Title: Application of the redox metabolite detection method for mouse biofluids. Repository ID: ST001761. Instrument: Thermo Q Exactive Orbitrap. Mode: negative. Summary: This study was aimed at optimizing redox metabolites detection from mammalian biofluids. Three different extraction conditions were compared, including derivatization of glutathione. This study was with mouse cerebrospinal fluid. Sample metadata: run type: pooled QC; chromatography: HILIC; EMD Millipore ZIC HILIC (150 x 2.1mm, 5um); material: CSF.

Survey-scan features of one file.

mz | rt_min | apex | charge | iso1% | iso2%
222.982 | 6.05 | 8.2e4 | - | - | -
395.941 | 6.05 | 2.8e4 | - | - | -
586.993 | 6.06 | 3.6e5 | 1 | 30 | -
101.061 | 6.06 | 1.8e5 | - | - | -
608.975 | 6.06 | 1.2e5 | - | - | -
137.967 | 6.06 | 7.7e4 | - | - | -
292.965 | 6.06 | 5.1e4 | - | - | -
298.943 | 6.06 | 4.7e4 | - | - | -
277.944 | 6.06 | 4.6e4 | - | - | -
154.087 | 6.06 | 3.5e4 | - | - | -
408.981 | 6.06 | 3.4e4 | - | - | -
422.996 | 6.06 | 3.0e4 | - | - | -
278.983 | 6.06 | 3.0e4 | - | - | -
531.227 | 6.08 | 3.2e4 | - | - | -
189.004 | 6.08 | 1.1e5 | - | - | -
200.020 | 6.08 | 8.4e4 | - | - | -
366.040 | 6.08 | 5.8e4 | - | - | -
100.004 | 6.08 | 5.4e4 | - | - | -
172.025 | 6.08 | 5.4e4 | - | - | -
100.012 | 6.08 | 4.7e4 | - | - | -
113.991 | 6.08 | 4.6e4 | - | - | -
170.010 | 6.08 | 3.9e4 | - | - | -
199.012 | 6.08 | 3.8e4 | - | - | -
760.968 | 6.08 | 3.5e4 | - | - | -
168.984 | 6.08 | 3.0e4 | - | - | -
295.886 | 6.08 | 2.8e4 | - | - | -
102.020 | 6.11 | 3.8e5 | - | - | -
141.017 | 6.11 | 4.7e4 | - | - | -
370.011 | 6.11 | 2.7e4 | - | - | -
364.053 | 6.13 | 1.5e5 | - | - | -
181.012 | 6.13 | 6.5e4 | - | - | -
255.012 | 6.13 | 5.3e4 | - | - | -
342.984 | 6.13 | 2.8e4 | - | - | -
594.979 | 6.16 | 8.3e4 | - | - | -
231.014 | 6.16 | 7.6e4 | - | - | -
457.175 | 6.16 | 7.3e4 | - | - | -
505.002 | 6.16 | 7.2e4 | - | - | -
228.013 | 6.16 | 6.9e4 | - | - | -
232.006 | 6.16 | 5.5e4 | - | - | -
503.195 | 6.16 | 5.4e4 | - | - | -
175.013 | 6.16 | 5.1e4 | - | - | -
132.982 | 6.16 | 4.8e4 | - | - | -
721.160 | 6.16 | 4.4e4 | - | - | -
108.004 | 6.16 | 4.3e4 | - | - | -
134.047 | 6.16 | 4.2e4 | - | - | -
227.004 | 6.16 | 3.8e4 | - | - | -
582.972 | 6.16 | 3.8e4 | - | - | -
136.974 | 6.16 | 3.8e4 | - | - | -
159.015 | 6.16 | 3.7e4 | - | - | -
338.958 | 6.16 | 3.7e4 | - | - | -
123.009 | 6.16 | 3.4e4 | - | - | -
171.988 | 6.16 | 3.4e4 | - | - | -
427.941 | 6.18 | 2.4e5 | - | - | -
355.053 | 6.18 | 8.9e4 | - | - | -
381.031 | 6.18 | 4.4e4 | - | - | -
335.017 | 6.18 | 3.9e4 | - | - | -
394.756 | 6.18 | 3.5e4 | - | - | -
292.964 | 6.18 | 3.5e4 | - | - | -
165.997 | 6.18 | 2.6e5 | - | - | -
276.988 | 6.18 | 2.3e5 | - | - | -
241.020 | 6.18 | 2.2e5 | 1 | 18 | -
163.025 | 6.18 | 1.8e5 | - | - | -
386.973 | 6.18 | 1.8e5 | 1 | 17 | -
120.999 | 6.18 | 1.5e5 | - | - | -
774.965 | 6.18 | 1.5e5 | 1 | 39 | -
330.047 | 6.18 | 9.6e4 | - | - | -
216.015 | 6.18 | 8.1e4 | - | - | -
144.111 | 6.18 | 7.4e4 | - | - | -
373.023 | 6.18 | 7.2e4 | - | - | -
579.001 | 6.18 | 6.0e4 | 1 | 37 | -
363.038 | 6.18 | 5.5e4 | - | - | -
782.950 | 6.18 | 5.3e4 | - | - | -
393.038 | 6.18 | 5.2e4 | - | - | -
308.990 | 6.18 | 4.6e4 | - | - | -
557.019 | 6.18 | 4.3e4 | - | - | -
196.011 | 6.18 | 4.0e4 | - | - | -
381.982 | 6.18 | 3.5e4 | - | - | -
368.983 | 6.18 | 3.3e4 | - | - | -
389.053 | 6.18 | 3.2e4 | - | - | -
234.158 | 6.18 | 3.0e4 | - | - | -
351.959 | 6.18 | 2.7e4 | - | - | -
321.001 | 6.21 | 4.0e5 | 1 | 13 | 11
123.999 | 6.21 | 3.9e5 | - | - | -
291.008 | 6.21 | 3.2e5 | 1 | 20 | -
150.002 | 6.21 | 2.1e5 | - | - | -
142.015 | 6.21 | 2.0e5 | - | - | -
197.031 | 6.21 | 1.7e5 | - | - | -
244.007 | 6.21 | 1.7e5 | - | - | -
167.005 | 6.21 | 1.7e5 | - | - | -
320.062 | 6.21 | 1.4e5 | - | - | -
302.052 | 6.21 | 8.2e4 | - | - | -
390.049 | 6.21 | 8.0e4 | - | - | -
327.036 | 6.21 | 7.8e4 | - | - | -
134.049 | 6.21 | 7.0e4 | - | - | -
307.003 | 6.21 | 6.3e4 | - | - | -
517.212 | 6.21 | 6.3e4 | - | - | -
169.018 | 6.21 | 6.3e4 | - | - | -
287.997 | 6.21 | 6.2e4 | - | - | -
155.010 | 6.21 | 6.1e4 | - | - | -
116.035 | 6.21 | 5.8e4 | - | - | -
109.041 | 6.21 | 5.8e4 | - | - | -
350.993 | 6.21 | 5.4e4 | - | - | -
181.992 | 6.21 | 4.7e4 | - | - | -
248.021 | 6.21 | 4.6e4 | - | - | -
571.016 | 6.21 | 4.6e4 | - | - | -
275.041 | 6.21 | 4.2e4 | - | - | -
123.015 | 6.21 | 4.1e4 | - | - | -
565.007 | 6.21 | 3.7e4 | - | - | -
217.016 | 6.21 | 3.6e4 | - | - | -
400.970 | 6.21 | 3.5e4 | - | - | -
273.073 | 6.21 | 3.4e4 | - | - | -
187.098 | 6.21 | 3.2e4 | - | - | -
337.041 | 6.21 | 2.8e4 | - | - | -
122.033 | 6.21 | 2.7e4 | - | - | -
269.078 | 6.23 | 3.9e5 | 1 | 10 | -
396.971 | 6.23 | 1.4e5 | - | - | -
353.009 | 6.23 | 1.1e5 | - | - | -
139.999 | 6.23 | 9.3e4 | - | - | -
133.014 | 6.23 | 7.3e4 | - | - | -
207.051 | 6.23 | 7.1e4 | - | - | -
153.067 | 6.23 | 7.1e4 | - | - | -
291.036 | 6.23 | 5.8e4 | - | - | -
111.020 | 6.23 | 4.5e4 | - | - | -
147.066 | 6.23 | 3.9e4 | - | - | -
169.087 | 6.23 | 3.7e4 | - | - | -
243.015 | 6.23 | 3.4e4 | - | - | -
155.072 | 6.23 | 3.1e4 | - | - | -
83.014 | 6.26 | 2.9e5 | - | - | -
203.083 | 6.26 | 1.7e5 | - | - | -
203.020 | 6.26 | 1.3e5 | - | - | -
148.033 | 6.26 | 1.2e5 | 1 | 19 | -
118.015 | 6.26 | 7.4e4 | - | - | -
219.015 | 6.26 | 6.9e4 | - | - | -
185.155 | 6.26 | 6.5e4 | - | - | -
325.018 | 6.26 | 5.1e4 | - | - | -
225.186 | 6.26 | 4.6e4 | - | - | -
146.025 | 6.26 | 4.4e4 | - | - | -
257.030 | 6.26 | 4.3e4 | - | - | -
137.024 | 6.26 | 3.9e4 | - | - | -
256.992 | 6.26 | 2.9e4 | - | - | -
369.008 | 6.28 | 1.2e5 | - | - | -
387.018 | 6.28 | 7.9e4 | 1 | 19 | -
226.997 | 6.29 | 2.7e5 | - | - | -
154.058 | 6.29 | 2.3e5 | - | - | -
124.988 | 6.29 | 1.7e5 | - | - | -
318.932 | 6.29 | 1.6e5 | - | - | -
401.058 | 6.29 | 1.3e5 | 1 | 16 | -
194.991 | 6.29 | 1.3e5 | - | - | -
228.993 | 6.29 | 1.0e5 | - | - | -
148.044 | 6.29 | 9.6e4 | - | - | -
321.047 | 6.29 | 8.2e4 | 1 | 7 | -
129.024 | 6.29 | 6.6e4 | - | - | -
273.025 | 6.29 | 5.8e4 | - | - | -
387.821 | 6.29 | 5.8e4 | - | - | -
122.025 | 6.29 | 4.8e4 | - | - | -
353.975 | 6.29 | 3.6e4 | - | - | -
389.820 | 6.29 | 3.4e4 | - | - | -
316.739 | 6.29 | 3.2e4 | - | - | -
287.004 | 6.29 | 2.9e4 | - | - | -
215.838 | 6.29 | 2.7e4 | - | - | -
381.970 | 6.30 | 6.3e4 | - | - | -
792.940 | 6.31 | 2.4e5 | - | - | -
390.037 | 6.31 | 2.3e5 | - | - | -
409.044 | 6.31 | 2.1e5 | 1 | 13 | -
521.967 | 6.31 | 2.1e5 | - | - | -
260.993 | 6.31 | 2.0e5 | - | - | -
350.976 | 6.31 | 1.9e5 | - | - | -
144.030 | 6.31 | 1.9e5 | - | - | -
187.073 | 6.31 | 1.7e5 | - | - | -
522.959 | 6.31 | 1.5e5 | - | - | -
362.994 | 6.31 | 1.4e5 | 1 | 15 | -
303.975 | 6.31 | 1.2e5 | - | - | -
276.988 | 6.31 | 1.1e5 | - | - | -
335.017 | 6.31 | 1.0e5 | - | - | -
126.020 | 6.31 | 7.8e4 | - | - | -
428.933 | 6.31 | 7.8e4 | - | - | -
336.057 | 6.31 | 6.4e4 | - | - | -
277.995 | 6.31 | 6.0e4 | - | - | -
154.087 | 6.31 | 5.1e4 | - | - | -
408.047 | 6.31 | 4.9e4 | - | - | -
661.122 | 6.31 | 4.5e4 | - | - | -
222.982 | 6.31 | 4.4e4 | - | - | -
151.051 | 6.31 | 4.4e4 | - | - | -
231.990 | 6.31 | 4.3e4 | - | - | -
153.992 | 6.31 | 4.2e4 | - | - | -
531.944 | 6.31 | 4.0e4 | - | - | -
199.025 | 6.31 | 3.9e4 | - | - | -
382.063 | 6.31 | 3.8e4 | - | - | -
542.946 | 6.31 | 3.7e4 | - | - | -
251.017 | 6.31 | 3.7e4 | - | - | -
343.968 | 6.31 | 3.6e4 | - | - | -
227.005 | 6.31 | 3.5e4 | - | - | -
485.206 | 6.31 | 3.2e4 | - | - | -
117.056 | 6.31 | 3.2e4 | - | - | -
178.096 | 6.31 | 2.9e4 | - | - | -
425.004 | 6.31 | 2.7e4 | - | - | -
518.215 | 6.31 | 2.7e4 | - | - | -
330.047 | 6.33 | 4.0e4 | - | - | -
116.983 | 6.34 | 5.2e4 | - | - | -
152.035 | 6.34 | 5.1e4 | - | - | -
242.221 | 6.34 | 4.5e4 | - | - | -
201.088 | 6.34 | 3.7e4 | - | - | -
224.083 | 6.34 | 3.5e4 | - | - | -
99.045 | 6.34 | 3.4e4 | - | - | -
199.134 | 6.34 | 2.7e4 | - | - | -
379.053 | 6.36 | 3.9e5 | - | - | -
277.000 | 6.36 | 8.8e4 | - | - | -
335.029 | 6.36 | 8.7e4 | - | - | -
361.042 | 6.36 | 8.7e4 | - | - | -
151.001 | 6.36 | 4.4e4 | - | - | -
130.999 | 6.36 | 4.1e4 | - | - | -
319.015 | 6.36 | 3.8e4 | - | - | -
455.968 | 6.36 | 3.8e4 | - | - | -
326.019 | 6.36 | 3.4e4 | - | - | -
183.103 | 6.36 | 3.0e4 | - | - | -
339.034 | 6.38 | 4.2e4 | - | - | -
274.481 | 6.38 | 4.0e4 | - | - | -
106.981 | 6.39 | 1.1e5 | - | - | -
125.991 | 6.39 | 8.1e4 | - | - | -
320.990 | 6.39 | 5.9e4 | - | - | -
133.087 | 6.39 | 5.8e4 | - | - | -
185.082 | 6.39 | 4.2e4 | - | - | -
401.035 | 6.39 | 3.4e4 | - | - | -
194.082 | 6.39 | 2.9e4 | - | - | -
122.033 | 6.39 | 2.8e4 | - | - | -
145.123 | 6.39 | 2.8e4 | - | - | -
397.039 | 6.39 | 2.8e4 | - | - | -
186.017 | 6.41 | 2.3e5 | - | - | -
159.030 | 6.41 | 1.3e5 | - | - | -
272.972 | 6.41 | 1.1e5 | - | - | -
318.022 | 6.41 | 7.9e4 | - | - | -
383.025 | 6.41 | 7.7e4 | - | - | -
137.036 | 6.41 | 7.3e4 | - | - | -
148.986 | 6.41 | 6.8e4 | - | - | -
88.988 | 6.41 | 5.9e4 | - | - | -
79.957 | 6.41 | 5.0e4 | - | - | -
296.476 | 6.41 | 4.6e4 | - | - | -
141.092 | 6.41 | 4.0e4 | - | - | -
141.019 | 6.41 | 3.9e4 | - | - | -
335.006 | 6.41 | 3.8e4 | - | - | -
193.008 | 6.41 | 3.6e4 | - | - | -
146.973 | 6.41 | 3.5e4 | - | - | -
170.010 | 6.41 | 3.4e4 | - | - | -
319.023 | 6.41 | 3.3e4 | - | - | -
185.009 | 6.41 | 3.3e4 | - | - | -
305.213 | 6.41 | 3.2e4 | - | - | -
199.991 | 6.41 | 2.7e4 | - | - | -
315.003 | 6.43 | 6.0e4 | - | - | -
254.221 | 6.43 | 5.7e4 | - | - | -
661.123 | 6.43 | 3.0e4 | - | - | -
542.946 | 6.43 | 2.7e4 | - | - | -
229.987 | 6.44 | 4.1e5 | - | - | -
350.976 | 6.44 | 2.5e5 | - | - | -
260.993 | 6.44 | 2.4e5 | 1 | 11 | -
119.035 | 6.44 | 2.4e5 | - | - | -
593.960 | 6.44 | 2.0e5 | 1 | 20 | 12
416.948 | 6.44 | 1.7e5 | 1 | 16 | -
146.046 | 6.44 | 1.6e5 | - | - | -
586.994 | 6.44 | 1.6e5 | - | - | -
275.980 | 6.44 | 1.3e5 | - | - | -
276.988 | 6.44 | 1.2e5 | - | - | -
275.013 | 6.44 | 1.1e5 | - | - | -
273.976 | 6.44 | 9.7e4 | 1 | 23 | -
335.017 | 6.44 | 8.3e4 | - | - | -
303.975 | 6.44 | 7.6e4 | - | - | -
321.985 | 6.44 | 7.1e4 | - | - | -
124.995 | 6.44 | 6.7e4 | - | - | -
380.056 | 6.44 | 6.4e4 | 1 | 36 | -
531.944 | 6.44 | 6.1e4 | - | - | -
415.009 | 6.44 | 5.9e4 | - | - | -
103.004 | 6.44 | 5.6e4 | - | - | -
228.013 | 6.44 | 5.5e4 | - | - | -
157.014 | 6.44 | 5.3e4 | - | - | -
398.956 | 6.44 | 5.0e4 | - | - | -
298.943 | 6.44 | 4.8e4 | - | - | -
232.974 | 6.44 | 4.7e4 | - | - | -
231.982 | 6.44 | 4.6e4 | - | - | -
169.087 | 6.44 | 4.2e4 | - | - | -
330.047 | 6.44 | 4.2e4 | - | - | -
114.936 | 6.44 | 4.0e4 | - | - | -
608.975 | 6.44 | 3.8e4 | - | - | -
408.060 | 6.44 | 3.8e4 | - | - | -
246.989 | 6.44 | 3.1e4 | - | - | -
98.001 | 6.44 | 3.1e4 | - | - | -
379.007 | 6.44 | 3.0e4 | - | - | -
488.992 | 6.44 | 3.0e4 | - | - | -
361.023 | 6.44 | 2.9e4 | - | - | -
100.040 | 6.44 | 2.9e4 | - | - | -
234.158 | 6.44 | 2.9e4 | - | - | -
166.996 | 6.44 | 2.9e4 | - | - | -
337.206 | 6.44 | 2.9e4 | - | - | -
270.252 | 6.44 | 2.8e4 | - | - | -
86.000 | 6.44 | 2.8e4 | - | - | -
564.929 | 6.44 | 2.8e4 | - | - | -
252.486 | 6.44 | 2.8e4 | - | - | -
381.982 | 6.44 | 2.7e4 | - | - | -
213.987 | 6.44 | 2.7e4 | - | - | -
339.001 | 6.46 | 6.8e4 | - | - | -
95.980 | 6.46 | 1.8e5 | - | - | -
189.041 | 6.46 | 1.0e5 | - | - | -
249.150 | 6.49 | 6.9e4 | - | - | -
239.202 | 6.49 | 3.9e4 | - | - | -
166.041 | 6.49 | 3.3e4 | - | - | -
221.182 | 6.49 | 3.3e4 | - | - | -
124.988 | 6.49 | 3.0e4 | - | - | -
87.045 | 6.51 | 1.7e5 | - | - | -
161.009 | 6.54 | 3.5e5 | 1 | 9 | -
242.078 | 6.54 | 6.7e4 | - | - | -
134.047 | 6.54 | 3.9e4 | - | - | -
127.077 | 6.54 | 3.8e4 | - | - | -
353.037 | 6.56 | 6.4e4 | - | - | -
518.963 | 6.56 | 5.0e4 | - | - | -
426.938 | 6.56 | 3.6e5 | 1 | 18 | 11
520.964 | 6.56 | 2.2e5 | - | - | -
586.993 | 6.56 | 2.0e5 | 1 | 18 | -
416.948 | 6.56 | 1.4e5 | - | - | -
260.993 | 6.56 | 1.3e5 | - | - | -
276.988 | 6.56 | 7.2e4 | - | - | -
273.977 | 6.56 | 4.9e4 | - | - | -
531.944 | 6.56 | 4.4e4 | - | - | -
297.883 | 6.56 | 4.3e4 | - | - | -
335.017 | 6.56 | 4.2e4 | - | - | -
608.975 | 6.56 | 4.2e4 | - | - | -
207.051 | 6.56 | 4.1e4 | - | - | -
321.985 | 6.56 | 3.7e4 | - | - | -
343.968 | 6.56 | 3.5e4 | - | - | -
123.056 | 6.56 | 3.5e4 | - | - | -
373.023 | 6.56 | 2.8e4 | - | - | -
522.960 | 6.56 | 2.8e4 | - | - | -
330.047 | 6.56 | 2.7e4 | - | - | -
163.113 | 6.56 | 2.7e4 | - | - | -
294.180 | 6.59 | 3.7e4 | - | - | -
111.020 | 6.59 | 3.2e4 | - | - | -
122.991 | 6.61 | 2.8e5 | - | - | -
110.991 | 6.61 | 2.5e5 | - | - | -
350.976 | 6.61 | 2.2e5 | - | - | -
275.980 | 6.61 | 1.7e5 | - | - | -
221.067 | 6.61 | 1.6e5 | - | - | -
93.035 | 6.61 | 1.5e5 | - | - | -
303.975 | 6.61 | 1.0e5 | - | - | -
184.961 | 6.61 | 9.9e4 | - | - | -
228.013 | 6.61 | 7.4e4 | - | - | -
261.981 | 6.61 | 3.9e4 | - | - | -
274.979 | 6.61 | 3.3e4 | - | - | -
426.938 | 6.66 | 3.0e5 | - | - | -
586.993 | 6.66 | 2.0e5 | - | - | -
229.987 | 6.66 | 1.7e5 | - | - | -
372.971 | 6.66 | 8.2e4 | - | - | -
350.976 | 6.66 | 7.3e4 | - | - | -
416.947 | 6.66 | 6.2e4 | - | - | -
278.013 | 6.66 | 6.2e4 | - | - | -
321.986 | 6.66 | 4.6e4 | - | - | -
408.060 | 6.66 | 4.2e4 | - | - | -
222.098 | 6.66 | 3.3e4 | - | - | -
143.035 | 6.66 | 2.8e4 | - | - | -
96.977 | 6.69 | 1.1e5 | - | - | -
135.945 | 6.69 | 6.8e4 | - | - | -
182.964 | 6.69 | 6.6e4 | - | - | -
293.997 | 6.69 | 6.3e4 | - | - | -
129.024 | 6.69 | 5.5e4 | - | - | -
423.040 | 6.69 | 3.6e4 | - | - | -
121.030 | 6.71 | 3.3e5 | - | - | -
191.011 | 6.71 | 5.7e4 | - | - | -
129.014 | 6.71 | 5.1e4 | - | - | -
113.061 | 6.71 | 3.4e4 | - | - | -
88.040 | 6.71 | 3.2e4 | - | - | -
111.045 | 6.71 | 2.7e4 | - | - | -
396.971 | 6.74 | 6.2e4 | - | - | -
231.012 | 6.74 | 5.5e4 | - | - | -
93.019 | 6.74 | 4.0e4 | - | - | -
185.118 | 6.74 | 3.2e4 | - | - | -
149.097 | 6.74 | 3.1e4 | - | - | -
244.066 | 6.74 | 3.0e4 | - | - | -
318.966 | 6.74 | 2.7e4 | - | - | -
348.979 | 6.76 | 4.1e4 | - | - | -
405.029 | 6.76 | 2.6e5 | 1 | 16 | -
294.994 | 6.76 | 2.5e5 | - | - | -
390.037 | 6.76 | 2.4e5 | - | - | -
213.002 | 6.76 | 1.5e5 | - | - | -
322.003 | 6.76 | 1.3e5 | - | - | -
275.997 | 6.76 | 1.1e5 | - | - | -
228.997 | 6.76 | 8.3e4 | - | - | -
131.024 | 6.76 | 6.5e4 | - | - | -
129.015 | 6.76 | 5.6e4 | - | - | -
217.016 | 6.76 | 5.6e4 | - | - | -
281.028 | 6.76 | 5.1e4 | - | - | -
178.096 | 6.76 | 3.7e4 | - | - | -
275.022 | 6.76 | 3.7e4 | - | - | -
514.030 | 6.76 | 2.7e4 | - | - | -
243.062 | 6.79 | 1.6e5 | - | - | -
343.029 | 6.79 | 1.0e5 | - | - | -
319.987 | 6.79 | 5.8e4 | - | - | -
252.994 | 6.79 | 4.9e4 | - | - | -
93.001 | 6.79 | 4.8e4 | - | - | -
145.123 | 6.79 | 4.2e4 | - | - | -
115.040 | 6.81 | 1.2e5 | - | - | -
129.024 | 6.81 | 4.7e4 | - | - | -
242.028 | 6.84 | 2.7e5 | 1 | 15 | -
172.143 | 6.84 | 4.1e4 | - | - | -
199.134 | 6.84 | 3.1e4 | - | - | -
